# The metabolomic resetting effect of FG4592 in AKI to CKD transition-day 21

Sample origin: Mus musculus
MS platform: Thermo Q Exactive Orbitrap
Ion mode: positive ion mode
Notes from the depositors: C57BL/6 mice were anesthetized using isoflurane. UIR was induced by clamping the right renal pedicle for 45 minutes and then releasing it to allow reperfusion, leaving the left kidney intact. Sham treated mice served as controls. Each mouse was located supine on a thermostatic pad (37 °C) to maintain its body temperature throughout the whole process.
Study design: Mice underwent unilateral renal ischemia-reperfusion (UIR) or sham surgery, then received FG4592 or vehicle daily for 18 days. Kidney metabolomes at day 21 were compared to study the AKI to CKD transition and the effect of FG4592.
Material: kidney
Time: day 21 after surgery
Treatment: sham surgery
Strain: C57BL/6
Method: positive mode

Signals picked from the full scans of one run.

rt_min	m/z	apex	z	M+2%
10.95	230.2	3.4e5	-	-
10.98	129.1	8.7e5	-	-
10.98	171.1	8.5e5	-	-
10.98	156.0	8.1e5	1	-
11.00	441.3	3.9e6	1	6
11.00	699.3	3.4e6	1	-
11.00	765.4	2.5e6	1	14
11.00	116.1	2.2e6	-	-
11.00	451.3	2.1e6	1	-
11.00	747.4	1.8e6	1	-
11.00	114.1	1.8e6	1	-
11.00	136.1	1.3e6	1	-
11.00	487.3	1.3e6	1	-
11.00	253.2	1.2e6	-	-
11.00	601.4	9.4e5	1	-
11.00	653.3	8.1e5	-	-
11.00	619.4	5.0e5	1	-
11.00	121.0	4.1e5	-	-
11.00	200.2	3.6e5	-	-
11.00	206.1	3.2e5	-	-
11.00	160.1	3.1e5	-	-
11.00	573.4	2.7e5	-	-
11.00	482.4	2.5e5	-	-
11.03	681.3	4.4e6	1	-
11.03	171.1	2.2e6	-	-
11.03	827.4	1.9e6	1	-
11.03	405.3	1.2e6	-	-
11.03	224.1	7.9e5	-	-
11.03	809.4	6.9e5	1	-
11.03	249.1	3.5e5	-	-
11.03	111.0	3.5e5	-	-
11.05	111.1	1.2e6	1	-
11.05	232.1	9.4e5	-	-
11.05	158.1	5.9e5	-	-
11.05	200.2	4.4e5	-	-
11.05	237.2	2.9e5	-	-
11.08	128.1	9.7e5	-	-
11.08	117.1	2.3e5	-	-
11.11	114.1	1.7e6	-	-
11.11	144.1	1.4e6	-	-
11.11	136.1	1.4e6	1	-
11.11	194.1	7.0e5	1	-
11.11	141.1	5.4e5	-	-
11.11	132.1	5.1e5	-	-
11.11	127.1	4.3e5	-	-
11.11	169.1	2.5e5	-	-
11.13	102.1	2.3e6	1	-
11.13	829.4	1.4e6	1	-
11.13	128.1	1.0e6	-	-
11.13	683.3	7.9e5	1	-
11.13	749.4	7.8e5	1	-
11.13	453.3	6.6e5	1	-
11.13	109.1	5.0e5	-	-
11.13	731.4	3.7e5	1	-
11.13	200.0	3.0e5	-	-
11.13	154.0	2.7e5	-	-
11.16	199.2	1.4e6	1	-
11.16	160.1	9.4e5	-	-
11.16	129.1	8.8e5	-	-
11.16	112.0	7.2e5	-	-
11.16	313.2	2.7e5	-	-
11.16	822.7	2.5e5	-	-
11.18	144.1	9.4e5	-	-
11.18	216.2	7.6e5	-	-
11.18	194.1	6.7e5	-	-
11.18	939.8	2.8e5	-	-
11.21	136.1	1.3e6	1	30
11.21	151.1	6.4e5	-	-
11.21	130.1	6.2e5	1	-
11.21	349.2	3.3e5	-	-
11.21	174.1	3.3e5	-	-
11.21	133.1	2.4e5	-	-
11.23	171.1	2.4e6	-	-
11.23	111.0	2.3e6	1	-
11.23	114.1	1.7e6	1	-
11.23	166.1	1.5e6	-	-
11.23	101.1	1.0e6	-	-
11.23	94.0	7.2e5	-	-
11.23	126.1	6.5e5	-	-
11.23	438.3	5.3e5	-	-
11.23	268.2	3.7e5	-	-
11.23	219.2	2.5e5	-	-
11.23	228.2	2.3e5	-	-
11.26	331.2	2.6e6	1	-
11.26	166.1	1.8e6	-	-
11.26	136.1	1.3e6	1	-
11.26	128.1	1.0e6	-	-
11.26	111.0	6.4e5	-	-
11.26	332.2	6.2e5	-	-
11.28	202.2	1.9e6	-	-
11.28	822.4	4.2e5	-	-
11.28	128.1	3.3e5	-	-
11.28	822.5	3.2e5	-	-
11.28	731.4	2.6e5	-	-
11.31	194.1	6.7e5	-	-
11.31	146.1	4.4e5	-	-
11.31	734.4	4.0e5	-	-
11.31	159.1	3.4e5	-	-
11.33	136.0	7.9e5	-	-
11.33	130.1	7.1e5	-	-
11.33	159.1	6.4e5	-	-
11.33	172.2	3.1e5	-	-
11.36	312.2	1.1e6	-	-
11.36	112.0	1.0e6	-	-
11.36	169.1	5.8e5	-	-
11.36	151.1	4.5e5	-	-
11.36	214.0	3.1e5	-	-
11.36	178.1	2.5e5	-	-
11.36	940.2	2.3e5	-	-
11.38	132.1	3.2e6	-	-
11.38	144.1	1.3e6	-	-
11.38	111.1	1.2e6	-	-
11.38	129.1	9.0e5	-	-
11.38	144.1	8.2e5	-	-
11.38	111.0	5.2e5	-	-
11.38	158.1	4.9e5	-	-
11.38	132.1	4.6e5	-	-
11.38	139.1	3.1e5	-	-
11.41	118.1	4.6e6	1	17
11.41	199.2	1.2e6	1	-
11.41	140.1	9.1e5	-	-
11.41	316.3	6.8e5	1	-
11.41	194.1	6.6e5	1	-
11.41	151.1	5.3e5	-	-
11.41	237.2	2.8e5	-	-
11.41	257.3	2.6e5	-	-
11.41	822.8	2.6e5	-	-
11.43	356.3	5.6e5	-	-
11.43	128.1	4.2e5	-	-
11.43	187.1	4.0e5	-	-
11.43	939.9	3.7e5	-	-
11.43	203.1	3.5e5	-	-
11.43	471.4	3.3e5	-	-
11.43	183.1	2.6e5	-	-
11.46	306.2	3.0e6	-	-
11.46	205.1	2.2e6	1	5
11.46	136.1	1.2e6	-	-
11.46	286.2	1.1e6	-	-
11.46	762.4	6.6e5	1	-
11.46	158.1	5.6e5	-	-
11.46	385.2	3.3e5	-	-
11.46	295.2	3.2e5	-	-
11.48	313.2	5.3e6	1	-
11.48	312.2	8.8e5	1	-
11.48	155.1	8.3e5	-	-
11.48	323.7	3.5e5	-	-
11.51	399.2	1.2e6	1	-
11.51	378.2	8.0e5	1	-
11.51	155.1	7.0e5	-	-
11.51	396.2	6.6e5	-	-
11.51	121.0	4.0e5	-	-
11.51	211.1	2.4e5	-	-
11.53	118.1	4.5e6	-	-
11.53	136.1	1.2e6	-	-
11.53	112.0	1.0e6	-	-
11.53	126.1	6.7e5	-	-
11.53	127.1	5.9e5	-	-
11.53	131.1	5.9e5	-	-
11.53	141.1	4.4e5	-	-
11.53	156.1	3.9e5	-	-
11.53	297.3	2.4e5	-	-
11.56	120.1	8.1e5	-	-
11.56	381.2	7.7e5	1	-
11.56	416.3	5.4e5	-	-
11.56	421.2	4.8e5	1	-
11.56	138.1	4.4e5	-	-
11.56	363.2	4.1e5	-	-
11.56	399.2	3.8e5	-	-
11.56	186.1	2.5e5	-	-
11.59	171.1	2.4e6	-	-
11.59	205.1	2.4e6	-	-
11.59	98.1	3.4e5	-	-
11.59	940.0	3.1e5	-	-
11.59	304.3	3.0e5	-	-
11.61	129.1	1.0e6	-	-
11.61	140.1	9.6e5	-	-
11.61	438.3	7.2e5	-	-
11.61	111.0	4.5e5	-	-
11.61	152.1	2.6e5	-	-
11.64	166.1	1.5e6	-	-
11.64	413.2	9.7e5	-	-
11.64	141.1	4.5e5	-	-
11.64	237.2	2.6e5	-	-
11.64	317.3	2.5e5	-	-
11.66	200.0	8.8e5	-	-
11.66	158.1	4.9e5	-	-
11.69	136.1	1.3e6	-	-
11.69	140.1	1.2e6	-	-
11.69	269.2	2.8e5	-	-
11.71	116.1	2.2e6	-	-
11.71	382.2	1.8e6	-	-
11.71	183.0	1.6e6	-	-
11.71	90.1	1.4e6	-	-
11.71	316.3	1.1e6	-	-
11.71	324.1	1.1e6	-	-
11.71	128.1	1.1e6	-	-
11.71	130.1	6.5e5	-	-
11.71	286.2	6.1e5	-	-
11.71	381.2	4.3e5	-	-
11.71	174.1	3.4e5	-	-
11.71	392.3	2.5e5	-	-
11.74	144.1	2.5e6	-	-
11.74	171.1	2.4e6	1	10
11.74	136.1	1.3e6	1	-
11.74	196.0	1.3e6	-	-
11.74	198.2	9.8e5	-	-
11.74	180.2	7.5e5	-	-
11.74	480.3	6.3e5	-	-
11.74	142.0	5.1e5	-	-
11.74	297.3	3.9e5	-	-
11.74	130.5	3.1e5	-	-
11.74	185.1	3.0e5	-	-
11.76	190.0	3.3e6	-	-
11.76	130.1	7.4e5	1	-
11.76	181.0	6.5e5	-	-
11.76	114.1	5.1e5	-	-
11.76	806.4	2.8e5	-	-
11.76	181.1	2.6e5	-	-
11.79	114.1	1.4e6	-	-
11.79	315.1	7.4e5	-	-
11.79	399.2	6.8e5	-	-
11.79	518.3	4.3e5	-	-
11.79	121.0	4.0e5	-	-
11.79	117.1	3.2e5	-	-
11.79	237.2	3.1e5	-	-
11.79	186.1	3.0e5	-	-
11.79	440.3	2.5e5	-	-
11.81	256.3	4.2e6	1	-
11.81	316.3	1.4e6	-	-
11.81	618.4	9.8e5	-	-
11.81	728.4	3.4e5	-	-
11.84	114.1	1.3e6	1	-
11.84	270.2	1.1e6	-	-
11.84	301.7	6.6e5	-	-
11.84	158.1	5.8e5	-	-
11.84	337.2	4.5e5	1	-
11.84	267.2	3.9e5	-	-
11.84	85.0	2.5e5	-	-
11.86	268.2	2.2e6	-	-
11.86	111.0	2.1e6	-	-
11.86	184.1	1.7e6	1	-
11.86	185.1	1.1e6	-	-
11.86	144.1	9.7e5	-	-
11.86	188.1	7.3e5	-	-
11.86	156.1	5.2e5	-	-
11.86	520.3	4.7e5	-	-
11.86	271.2	4.3e5	-	-
11.86	177.1	2.5e5	-	-
11.86	243.1	2.3e5	-	-
11.89	487.3	3.5e6	1	-
11.89	309.1	3.0e6	1	-
11.89	345.2	2.5e6	1	-
11.89	526.2	2.4e6	1	-
11.89	111.0	2.1e6	-	-
11.89	323.1	2.1e6	-	-
11.89	284.3	1.4e6	-	-
11.89	273.1	1.3e6	1	-
11.89	199.2	1.2e6	-	-
11.89	128.1	1.2e6	-	-
11.89	127.0	1.2e6	-	-
11.89	224.1	1.1e6	1	-
11.89	255.1	1.1e6	-	-
11.89	129.1	1.1e6	-	-
11.89	350.1	9.4e5	-	-
11.89	237.1	8.5e5	1	-
11.89	727.4	7.5e5	-	-
11.89	452.3	7.3e5	-	-
11.89	619.4	6.8e5	-	-
11.89	485.2	6.7e5	-	-
11.89	520.2	5.4e5	-	-
11.89	287.1	5.0e5	-	-
11.89	297.2	4.2e5	-	-
11.89	203.1	4.2e5	-	-
11.89	97.0	3.9e5	-	-
11.89	502.2	3.9e5	-	-
11.89	449.2	3.7e5	-	-
11.89	139.1	3.5e5	-	-
11.89	128.1	3.5e5	-	-
11.89	175.1	3.3e5	-	-
11.89	507.2	2.9e5	-	-
11.89	125.1	2.8e5	-	-
11.89	177.1	2.8e5	-	-
11.89	325.3	2.6e5	-	-
11.89	177.1	2.5e5	-	-
11.89	190.1	2.5e5	-	-
11.92	144.1	1.5e6	1	-
11.92	212.0	1.1e6	1	-
11.92	524.4	7.0e5	-	-
11.92	188.1	6.7e5	-	-
11.92	482.4	6.7e5	1	-
11.92	141.1	5.2e5	-	-
11.92	405.3	3.6e5	-	-
11.92	338.3	3.0e5	-	-
11.92	169.1	2.9e5	-	-
11.92	509.4	2.4e5	-	-
11.94	469.3	1.1e6	1	-
11.94	451.3	9.1e5	-	-
11.94	391.3	8.7e5	-	-
11.94	304.3	6.5e5	-	-
11.94	747.4	6.4e5	-	-
11.94	221.1	4.0e5	-	-
11.94	446.3	3.8e5	-	-
11.94	187.1	3.6e5	-	-
11.94	601.4	2.4e5	-	-
11.94	168.1	2.4e5	-	-
11.97	213.1	5.2e6	1	2
11.97	199.2	1.3e6	-	-
11.97	111.1	1.3e6	-	-
11.97	257.3	1.0e6	-	-
11.97	367.2	6.8e5	-	-
11.97	214.1	6.2e5	1	-
11.97	156.1	5.9e5	-	-
11.97	140.1	5.0e5	-	-
11.97	139.1	3.1e5	-	-
11.97	219.2	2.4e5	-	-
11.99	246.2	4.8e6	1	-
11.99	163.0	4.3e6	1	-
11.99	270.1	1.9e6	-	-
11.99	136.1	1.3e6	-	-
11.99	129.1	9.8e5	-	-
11.99	236.2	5.4e5	-	-
11.99	456.3	5.1e5	-	-
11.99	153.0	4.8e5	-	-
11.99	498.3	4.6e5	-	-
11.99	317.3	4.4e5	-	-
11.99	277.1	4.3e5	-	-
11.99	195.1	3.8e5	-	-
11.99	164.0	3.7e5	-	-
11.99	518.3	3.5e5	-	-
11.99	152.1	2.5e5	-	-
11.99	169.1	2.3e5	-	-
12.02	116.1	2.2e6	-	-
12.02	140.1	1.0e6	-	-
12.02	130.1	6.9e5	-	-
12.04	171.1	2.2e6	-	-
12.04	114.1	1.5e6	-	-
12.04	427.3	1.2e6	-	-
12.04	131.1	6.0e5	-	-
12.04	98.1	2.9e5	-	-
12.04	181.1	2.4e5	-	-
12.07	118.1	5.0e6	-	-
12.07	139.1	1.9e6	-	-
12.07	90.1	1.3e6	-	-
12.07	181.0	8.2e5	-	-
12.07	194.1	6.7e5	-	-
12.07	390.1	6.6e5	-	-
12.07	347.1	6.4e5	-	-
12.07	224.1	6.3e5	-	-
12.07	158.1	5.8e5	-	-
12.07	255.1	4.9e5	-	-
12.07	348.3	4.7e5	1	-
12.07	296.1	3.8e5	-	-
12.07	392.2	3.7e5	-	-
12.07	109.5	3.2e5	-	-
12.07	154.1	2.8e5	-	-
12.09	113.0	1.6e6	-	-
12.09	144.1	1.6e6	-	-
12.09	257.3	1.3e6	1	-
12.09	438.3	1.1e6	-	-
12.09	480.3	7.8e5	-	-
12.09	130.1	7.7e5	-	-
12.09	141.1	5.1e5	-	-
12.09	94.0	4.6e5	-	-
12.09	482.4	4.1e5	-	-
12.09	337.2	3.5e5	-	-
12.09	596.4	2.8e5	1	-
12.09	174.1	2.8e5	-	-
12.12	123.1	1.0e6	-	-
12.12	436.2	8.8e5	-	-
12.12	126.1	7.2e5	-	-
12.12	441.2	5.9e5	-	-
12.12	114.1	5.3e5	-	-
12.12	209.1	5.3e5	-	-
12.12	300.2	4.6e5	-	-
12.12	139.1	3.5e5	-	-
12.15	128.1	1.2e6	-	-
12.15	209.1	5.1e5	-	-
12.15	392.2	4.6e5	-	-
12.15	301.1	4.1e5	-	-
12.15	410.3	4.1e5	-	-
12.17	318.3	3.6e6	-	-
12.17	140.0	2.3e6	-	-
12.17	467.3	2.0e6	-	-
12.17	367.2	1.6e6	1	-
12.17	114.1	1.3e6	1	-
12.17	123.1	7.5e5	-	-
12.17	330.3	6.6e5	-	-
12.17	406.4	6.3e5	-	-
12.17	351.2	4.5e5	-	-
12.17	317.3	3.8e5	-	-
12.17	128.1	3.7e5	-	-
12.17	349.2	3.0e5	-	-
12.17	395.4	2.9e5	-	-
12.17	488.3	2.4e5	-	-
12.17	408.2	2.4e5	-	-
12.20	131.5	2.9e6	-	-
12.20	196.0	1.5e6	-	-
12.20	284.3	1.3e6	-	-
12.20	526.3	6.1e5	-	-
12.20	339.2	5.8e5	-	-
